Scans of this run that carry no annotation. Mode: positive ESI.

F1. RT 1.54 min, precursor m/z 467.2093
116.9671 (1453) 195.0383 (1946) 217.0133 (2180)
238.9998 (10000) 267.1741 (285) 295.2830 (299)
317.1778 (1241) 326.2750 (2629) 449.2874 (369)
467.2024 (3010)

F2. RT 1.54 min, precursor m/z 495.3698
59.0620 (764) 184.0698 (2131) 184.0855 (600)
185.0749 (1997) 195.0262 (540) 195.0435 (849)
217.0165 (10000) 267.1627 (5625) 285.1765 (2800)
301.0814 (767) 317.1879 (1476) 374.9268 (428)
375.1290 (428) 375.1457 (1147) 375.1933 (642)
435.1590 (922) 477.3313 (483) 495.3747 (1353)

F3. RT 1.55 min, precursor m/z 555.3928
184.0740 (1802) 195.0340 (795) 195.0512 (795)
267.1646 (8770) 268.1716 (932) 285.1732 (3843)
321.2350 (1360) 327.1826 (1029) 355.0779 (1429)
441.2213 (1593) 475.1738 (1240) 495.2229 (2532)
495.2481 (2111) 495.3658 (4944) 495.3852 (3467)
497.2845 (5859) 497.3040 (2327) 497.3501 (10000)

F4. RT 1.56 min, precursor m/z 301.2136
59.0612 (351) 67.0605 (524) 95.0845 (446)
98.9767 (500) 180.9775 (4285) 191.1763 (1200)
198.9906 (902) 209.1921 (396) 241.0021 (1064)
241.0359 (851) 255.2184 (438) 264.7439 (446)
283.1582 (461) 283.3173 (461) 284.1803 (462)
284.2619 (693) 284.2886 (308) 301.2111 (10000)

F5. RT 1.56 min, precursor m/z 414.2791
55.0563 (278) 83.0871 (842) 100.1128 (10000)
121.0658 (249) 133.0844 (141) 165.0911 (296)
209.1147 (158) 232.9833 (207) 271.1537 (1635)
287.2392 (256) 293.1805 (476) 294.0085 (240)
294.1832 (1382) 312.1909 (110) 354.2024 (449)
379.2899 (209) 397.2967 (1799) 414.2806 (3184)

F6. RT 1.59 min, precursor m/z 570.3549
86.0971 (82) 124.9987 (97) 133.0847 (89)
146.9842 (89) 177.1141 (108) 184.0729 (3608)
315.1648 (89) 371.2246 (245) 376.2567 (82)
425.1602 (90) 510.1304 (96) 510.2047 (144)
510.2747 (113) 511.2119 (201) 511.2689 (602)
552.3500 (475) 553.4359 (136) 570.3522 (10000)

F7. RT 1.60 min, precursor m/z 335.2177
56.9670 (876) 91.0549 (2953) 117.0772 (1675)
118.0757 (4625) 119.0778 (2954) 195.0335 (1621)
293.1788 (994) 294.1800 (10000) 294.2023 (1990)
317.1870 (5513) 318.1808 (5176)

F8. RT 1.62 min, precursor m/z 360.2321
91.0561 (654) 105.0342 (2080) 163.0747 (10000)
218.1366 (507) 299.1963 (1730) 300.1987 (8022)
301.2291 (595) 315.1790 (457) 324.3632 (412)
325.1118 (618) 325.2378 (464) 343.1009 (900)
343.1143 (529) 343.1389 (318) 343.1560 (1694)
343.1727 (1429) 343.2686 (1112) 360.2284 (6240)

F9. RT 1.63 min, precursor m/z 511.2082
148.8909 (326) 184.0738 (580) 195.0394 (186)
217.0145 (236) 232.9840 (1039) 250.9924 (212)
256.9618 (193) 293.1832 (343) 317.1752 (690)
317.1898 (761) 367.2248 (307) 391.1147 (832)
391.1285 (925) 451.1698 (10000) 452.1714 (341)
469.1779 (1852) 476.1110 (175) 511.2125 (6689)

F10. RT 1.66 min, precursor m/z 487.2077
146.8741 (314) 148.8882 (582) 232.9827 (3503)
250.9932 (780) 291.1688 (78) 293.1790 (384)
324.9084 (448) 367.0880 (336) 367.1931 (1428)
427.0121 (1056) 427.1848 (63) 445.0217 (184)
445.0321 (145) 487.2075 (10000)

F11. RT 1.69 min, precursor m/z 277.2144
59.0602 (100) 98.9759 (842) 105.0698 (268)
109.1002 (273) 115.0378 (187) 137.1328 (153)
147.0981 (211) 157.0178 (1201) 158.0125 (219)
175.9810 (116) 195.0361 (182) 217.0172 (10000)
221.1104 (259) 235.1697 (267) 236.1501 (201)

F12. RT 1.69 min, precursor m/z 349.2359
113.0611 (76) 180.0673 (128) 192.0712 (66)
194.0882 (99) 236.1230 (73) 286.8877 (363)
306.1413 (791) 307.9811 (376) 308.1540 (6367)
314.9211 (275) 326.1682 (568) 331.9686 (130)
349.2342 (10000)

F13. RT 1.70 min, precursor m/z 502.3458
104.1056 (861) 161.0152 (267) 306.1407 (276)
313.2703 (489) 339.2830 (665) 339.2953 (339)
361.2695 (1058) 399.2477 (868) 405.3626 (734)
425.2791 (217) 441.9899 (304) 442.0992 (221)
443.2726 (4280) 443.3130 (249) 459.2435 (1112)
459.2679 (508) 485.3502 (1189) 502.3436 (10000)

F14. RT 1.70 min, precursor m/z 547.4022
86.0972 (250) 124.9993 (489) 148.8893 (106)
184.0727 (10000) 185.0760 (2475) 232.9824 (1368)
250.9920 (243) 293.0073 (148) 293.1786 (6998)
311.1899 (1009) 427.0070 (174) 487.2083 (6238)
488.2711 (263) 529.3479 (788) 545.6010 (120)

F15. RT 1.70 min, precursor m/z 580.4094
124.9977 (104) 184.0729 (4524) 504.3458 (279)
522.3557 (10000) 580.4074 (1104)

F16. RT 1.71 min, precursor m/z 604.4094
146.9814 (102) 184.0726 (2798) 339.2903 (195)
485.2641 (530) 519.3247 (153) 528.3341 (237)
544.3356 (2437) 546.3539 (10000) 563.3799 (102)
587.4128 (103)

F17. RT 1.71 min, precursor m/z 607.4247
232.9813 (186) 293.1789 (10000) 311.1898 (1401)
352.2185 (136) 353.2027 (746) 487.2064 (1251)
547.2345 (131) 547.4019 (7583) 607.4239 (506)

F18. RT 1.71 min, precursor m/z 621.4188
184.0721 (632) 293.1791 (127) 294.1826 (104)
366.0345 (129) 367.1947 (10000) 522.3552 (2098)
561.2142 (196) 561.3058 (127) 621.4188 (1051)

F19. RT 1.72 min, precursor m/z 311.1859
59.0639 (412) 91.0547 (463) 105.0718 (1279)
155.0916 (501) 165.0697 (345) 193.1017 (403)
195.0358 (343) 205.0944 (448) 205.1083 (448)
217.0194 (423) 219.1219 (595) 232.9864 (507)
233.1283 (741) 250.9850 (354) 276.1978 (446)
293.0130 (841) 293.1799 (10000) 311.1866 (3096)

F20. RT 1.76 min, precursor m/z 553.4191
184.0762 (130) 238.9995 (643) 240.1091 (298)
293.1765 (183) 299.1960 (10000) 313.2752 (571)
391.1544 (127) 412.3134 (227) 432.2051 (266)
433.1846 (133) 433.2101 (616) 454.2984 (1000)
473.3503 (290) 481.2003 (140) 493.2374 (2037)
493.2899 (142) 494.3003 (474) 523.7908 (238)

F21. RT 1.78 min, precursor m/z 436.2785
100.1148 (868) 113.0584 (766) 149.0218 (1598)
195.0344 (1326) 196.0370 (527) 293.1818 (561)
294.1830 (955) 375.1829 (2092) 376.1837 (10000)
383.2869 (801) 383.3370 (1346) 393.2367 (617)
394.1983 (1072) 401.2757 (853) 401.3412 (590)
419.2274 (536) 419.3198 (1743) 436.2809 (5366)

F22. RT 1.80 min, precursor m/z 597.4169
232.9826 (128) 343.1960 (10000) 361.2065 (194)
456.3407 (114) 537.2259 (3176) 597.4219 (1729)

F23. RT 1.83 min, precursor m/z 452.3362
59.0646 (665) 100.1109 (729) 133.0888 (735)
149.0235 (2922) 159.1160 (459) 167.0341 (765)
195.1307 (509) 239.1514 (3289) 255.9620 (583)
319.1986 (488) 343.1967 (928) 392.1437 (541)
407.2820 (1732) 407.2928 (735) 435.0595 (950)
435.3510 (1995) 435.3804 (950) 452.3392 (10000)

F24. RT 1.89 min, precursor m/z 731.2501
146.8707 (222) 232.9873 (589) 293.2010 (258)
324.9065 (873) 326.2350 (238) 343.1895 (296)
343.2064 (471) 367.1938 (289) 427.0117 (9072)
429.1980 (429) 429.2663 (838) 445.0210 (1519)
537.2250 (4155) 611.2099 (372) 611.3861 (233)
671.3780 (585) 671.4481 (1049) 731.2551 (10000)

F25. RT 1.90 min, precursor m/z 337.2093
59.0629 (1903) 60.0647 (523) 140.0833 (1066)
143.1236 (1212) 156.9763 (846) 168.9800 (293)
195.0355 (943) 201.0436 (2394) 207.0663 (648)
208.2143 (325) 217.0146 (663) 238.0859 (2605)
279.0945 (7358) 302.3056 (1566) 319.1971 (10000)
319.3258 (805) 320.3074 (3829)

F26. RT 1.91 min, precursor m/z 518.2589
100.1117 (298) 104.1062 (1135) 119.0884 (390)
146.9892 (434) 217.0202 (351) 313.2738 (633)
319.1960 (639) 321.2138 (320) 329.2900 (324)
377.3108 (4243) 417.1637 (1095) 444.2436 (377)
457.2086 (7752) 457.2444 (510) 459.2503 (10000)
459.2816 (638) 475.2210 (5888) 516.6588 (406)

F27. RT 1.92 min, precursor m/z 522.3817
86.0971 (439) 104.1075 (1772) 124.9997 (554)
166.0631 (172) 184.0737 (10000) 258.1090 (235)
339.2910 (447) 445.2738 (238) 504.3465 (3165)
520.6893 (286)

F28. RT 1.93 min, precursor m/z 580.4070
104.1069 (242) 184.0732 (1321) 300.2897 (149)
339.2870 (105) 340.2977 (192) 439.3337 (158)
440.2521 (116) 457.2006 (229) 477.2111 (112)
481.3160 (446) 504.3472 (526) 518.2654 (174)
520.2590 (235) 522.3572 (10000) 580.4135 (1041)

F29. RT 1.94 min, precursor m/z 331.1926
59.0644 (369) 83.0909 (328) 91.0576 (601)
92.0572 (403) 116.9668 (1177) 149.0212 (512)
150.0268 (698) 167.0321 (349) 206.0896 (430)
211.0609 (523) 212.9586 (350) 255.0014 (862)
273.0154 (4409) 278.2207 (386) 313.1903 (318)
313.2690 (531) 314.1527 (319) 331.1955 (10000)

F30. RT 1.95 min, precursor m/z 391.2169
59.0629 (134) 71.0881 (185) 113.1331 (216)
116.9647 (184) 117.9699 (108) 149.0235 (4421)
167.0350 (560) 195.0318 (295) 196.0339 (371)
197.0453 (620) 279.1581 (305) 331.1954 (10000)
332.1953 (412) 349.2037 (662) 350.0635 (140)
373.0519 (200)

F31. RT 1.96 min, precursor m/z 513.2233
146.8736 (297) 148.8893 (439) 184.0766 (311)
184.9951 (66) 185.0778 (63) 186.0762 (141)
195.0375 (61) 232.9839 (2064) 250.9935 (454)
319.1951 (1304) 319.2289 (121) 337.2095 (147)
513.2252 (10000)

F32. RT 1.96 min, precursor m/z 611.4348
104.1057 (152) 195.0320 (101) 309.2476 (169)
319.1957 (1425) 325.2191 (111) 331.1953 (10000)
337.2111 (247) 349.2060 (823) 417.1653 (231)
426.3367 (134) 512.3754 (188) 611.4382 (5234)

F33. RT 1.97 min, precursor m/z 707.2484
146.8751 (257) 232.9832 (472) 250.9986 (175)
293.1798 (792) 319.1962 (875) 324.9091 (981)
342.9164 (297) 366.9543 (197) 367.2111 (332)
367.2287 (176) 427.0125 (8457) 427.2447 (551)
445.0229 (1674) 513.2268 (516) 647.4576 (5264)
648.4545 (255) 689.2449 (241) 707.2542 (10000)

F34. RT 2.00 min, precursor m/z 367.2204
59.0640 (176) 88.0793 (158) 149.0597 (148)
195.0331 (273) 203.1435 (269) 280.0965 (270)
293.1799 (622) 307.1950 (10000) 308.2205 (425)
325.2032 (1432) 326.2097 (243) 349.2049 (126)
367.2225 (3953)

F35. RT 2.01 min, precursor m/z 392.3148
81.0200 (148) 94.0276 (148) 113.0601 (662)
149.0220 (785) 150.0264 (391) 178.1237 (198)
207.1595 (162) 221.1720 (305) 262.1781 (3721)
276.1929 (981) 319.1949 (668) 332.2030 (1216)
332.2747 (176) 334.1762 (709) 357.3037 (281)
374.3057 (750) 375.3257 (163) 392.3126 (10000)

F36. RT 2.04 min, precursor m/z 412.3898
59.0625 (9814) 100.1119 (4648) 149.0237 (514)
176.0456 (1218) 217.0187 (9092) 218.0217 (9209)
228.1946 (839) 232.9797 (1144) 250.9857 (480)
292.2164 (950) 293.0090 (864) 311.1935 (1039)
336.3244 (679) 352.0445 (537) 354.3359 (824)
377.2579 (850) 395.1834 (502) 412.3934 (10000)

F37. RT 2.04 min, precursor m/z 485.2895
133.0982 (6538) 133.1065 (7176) 194.0020 (1380)
195.0275 (1537) 217.0196 (2108) 305.2207 (10000)
307.1909 (2315) 307.2038 (1736) 321.1957 (1775)
351.1407 (1856) 365.2354 (1893) 367.2165 (1266)
424.9837 (2042) 425.2179 (1361) 425.2645 (1361)
427.2284 (3413) 450.3257 (3505) 485.2861 (9337)

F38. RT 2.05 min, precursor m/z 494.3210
88.0771 (399) 116.9688 (1271) 134.9771 (105)
152.9904 (225) 184.0726 (308) 195.0359 (10000)
282.2741 (396) 300.2860 (246) 339.2911 (251)
353.3041 (267) 434.2833 (106)

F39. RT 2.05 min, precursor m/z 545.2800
217.0180 (10000) 351.2492 (604) 485.2653 (256)
486.2668 (528) 486.2895 (116) 543.5743 (104)
545.2818 (1995)

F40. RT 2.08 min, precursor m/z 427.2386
232.9923 (197) 281.1682 (212) 293.1787 (5435)
301.1425 (287) 306.2233 (111) 307.1944 (10000)
307.3219 (103) 308.1951 (399) 311.1917 (531)
324.3260 (121) 324.9016 (152) 325.2065 (1530)
337.2125 (124) 367.2157 (2690) 369.2097 (129)
385.2317 (229) 427.2399 (4631)

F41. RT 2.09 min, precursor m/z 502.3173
85.0652 (426) 100.1146 (1143) 111.0857 (487)
133.0991 (2979) 149.0953 (2065) 171.1016 (605)
171.1149 (363) 189.1106 (945) 195.0371 (581)
232.9860 (1483) 337.2001 (1274) 339.2863 (1107)
361.2845 (1582) 441.2426 (2012) 441.9894 (2237)
459.2518 (6839) 485.2563 (1732) 485.2977 (10000)

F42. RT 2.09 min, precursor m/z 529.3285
104.1075 (847) 122.0707 (399) 195.0487 (323)
201.0442 (1543) 327.2870 (523) 335.1186 (556)
335.2184 (1142) 335.2437 (238) 335.2775 (416)
433.2087 (241) 445.1925 (640) 445.2320 (244)
486.2666 (637) 489.2384 (256) 492.2712 (481)
492.3482 (564) 499.7958 (872) 529.3311 (10000)

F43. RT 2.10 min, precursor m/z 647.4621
184.0717 (165) 255.1606 (91) 293.1815 (1547)
307.1957 (297) 311.1926 (352) 319.1948 (3142)
320.1959 (128) 330.9652 (104) 337.2051 (522)
367.2186 (462) 378.2390 (195) 379.2058 (167)
473.2553 (156) 548.3668 (318) 587.2245 (173)
587.3938 (104) 587.4351 (1812) 647.4559 (10000)

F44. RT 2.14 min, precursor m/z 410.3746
59.0626 (5732) 71.0864 (174) 100.1132 (131)
113.1324 (272) 115.0754 (338) 149.0233 (5791)
167.0341 (625) 261.1486 (522) 279.1589 (430)
307.1942 (132) 309.1973 (156) 351.2515 (1809)
352.3232 (151) 369.2053 (224) 375.2581 (317)
393.2287 (1715) 393.3235 (325) 410.3756 (10000)

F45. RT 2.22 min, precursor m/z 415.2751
281.1794 (131) 295.1958 (10000) 296.1958 (168)
303.0857 (180) 313.2061 (2062) 331.2204 (153)
355.2170 (2059) 373.2265 (334) 373.2599 (104)

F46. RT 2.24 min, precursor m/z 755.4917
293.1786 (2776) 311.1938 (435) 351.2479 (870)
367.2169 (2025) 401.2632 (1093) 425.2691 (1168)
426.2754 (1159) 427.1328 (379) 427.2375 (9058)
603.4329 (1578) 621.4167 (484) 621.4514 (667)
634.4031 (370) 635.4236 (1573) 652.4494 (335)
695.4748 (4497) 720.4543 (338) 755.5015 (10000)

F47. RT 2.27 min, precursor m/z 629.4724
299.1948 (163) 301.2119 (10000) 351.2492 (2610)
373.2304 (740) 588.3738 (117) 588.3994 (122)
629.4750 (5107)

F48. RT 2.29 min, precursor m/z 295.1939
56.9672 (162) 71.9537 (89) 84.9602 (63)
116.9689 (810) 117.9710 (112) 134.9781 (135)
195.0358 (1379) 196.0391 (640) 197.0847 (50)
223.1017 (61) 225.1150 (110) 237.0830 (1035)
276.9868 (134) 295.1946 (10000)

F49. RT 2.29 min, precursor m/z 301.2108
69.0726 (53) 95.0866 (94) 96.9557 (126)
132.9321 (462) 177.1180 (85) 180.9786 (388)
265.2700 (52) 266.2570 (157) 283.2846 (964)
283.3101 (324) 284.1802 (54) 301.2108 (10000)

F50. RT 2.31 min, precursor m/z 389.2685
114.9520 (134) 116.9680 (2764) 134.9774 (413)
149.0237 (480) 152.9905 (212) 167.0320 (162)
195.0364 (10000) 268.9613 (134) 329.0118 (131)
329.2292 (443) 348.2548 (576) 371.0541 (1803)
389.2673 (3296)

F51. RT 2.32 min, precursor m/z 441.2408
59.0612 (112) 59.0645 (281) 173.1380 (192)
247.1038 (345) 279.2224 (122) 321.2115 (786)
339.2330 (673) 340.2827 (404) 345.2083 (10000)
363.2426 (139) 364.1988 (269) 381.1920 (571)
381.2306 (285) 383.3052 (859) 383.3242 (286)
400.3025 (439) 424.2542 (753)

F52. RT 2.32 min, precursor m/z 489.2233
133.0961 (278) 146.8737 (341) 148.8914 (687)
195.0372 (786) 217.0209 (237) 232.9818 (4558)
237.0816 (186) 250.9893 (255) 251.0184 (509)
276.9759 (535) 294.0816 (414) 294.9957 (10000)
295.2408 (276) 369.1925 (154) 385.2059 (3628)

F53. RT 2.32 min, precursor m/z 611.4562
294.9870 (342) 295.1947 (10000) 313.2037 (2153)
355.0654 (188) 355.2209 (683) 356.0748 (334)
373.2415 (342) 417.2184 (453) 490.2249 (245)
491.2247 (996) 493.2278 (197) 551.1498 (416)
551.2806 (208) 551.3735 (208) 551.4329 (8540)
569.4380 (774) 594.2493 (162) 611.4554 (1510)

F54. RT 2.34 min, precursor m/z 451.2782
59.0622 (9093) 100.1111 (2749) 195.0366 (1279)
195.0523 (959) 295.1996 (1378) 313.2129 (1216)
329.2280 (831) 330.2421 (1041) 331.2357 (10000)
333.2067 (4320) 345.2088 (2199) 348.2420 (855)
349.2487 (3282) 350.2069 (857) 352.3212 (2150)
391.2513 (2907) 391.2693 (982) 416.3202 (2103)

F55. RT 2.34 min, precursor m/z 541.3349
59.0618 (84) 116.9688 (193) 177.0240 (356)
195.0365 (2061) 232.9795 (118) 233.9943 (66)
235.0788 (1581) 325.1961 (62) 327.2001 (219)
328.1995 (208) 345.2104 (96) 346.2285 (241)
347.2209 (177) 373.9809 (133) 481.1568 (101)
483.2809 (1132) 483.3047 (164) 541.3375 (10000)

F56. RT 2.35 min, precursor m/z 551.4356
184.0708 (1416) 195.0389 (2803) 295.1957 (10000)
313.2060 (2558) 357.3371 (607) 411.2207 (651)
413.3218 (3321) 428.2157 (665) 431.1861 (1389)
431.1985 (3140) 473.2458 (699) 491.0207 (712)
491.2155 (3915) 493.1481 (535) 498.2354 (538)
515.1743 (547) 533.2679 (742) 551.4351 (6379)

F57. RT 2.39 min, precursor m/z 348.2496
59.0702 (73) 69.0336 (315) 95.0849 (92)
113.0602 (3259) 151.1323 (233) 228.9566 (287)
276.9005 (630) 288.2246 (161) 295.2321 (488)
304.2679 (3140) 313.2747 (754) 331.2779 (345)
331.2879 (1170) 348.2529 (10000)

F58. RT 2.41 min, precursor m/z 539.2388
142.9393 (105) 148.8865 (71) 184.9792 (53)
184.9965 (212) 195.0363 (54) 232.9819 (731)
233.0817 (119) 250.9962 (300) 321.2050 (122)
345.2126 (1129) 419.1559 (681) 479.1509 (213)
479.1973 (1595) 497.2060 (174) 510.1815 (88)
510.2158 (308) 537.5379 (655) 539.2366 (10000)

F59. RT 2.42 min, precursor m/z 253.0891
59.0619 (4094) 88.9369 (272) 114.9524 (247)
116.9678 (6729) 134.9782 (509) 152.9883 (251)
195.0358 (10000) 253.0906 (1149)

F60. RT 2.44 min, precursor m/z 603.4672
321.2114 (10000) 339.2217 (1661) 603.4672 (5503)

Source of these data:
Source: Homo sapiens
Strain: Huh-7
Material: cultured liver cells
Method: positive mode QTOF
Project: Metabolomics Workbench ST000665 - GNPS - Nonalcoholic fatty liver disease (NAFLD) Studies
Accession: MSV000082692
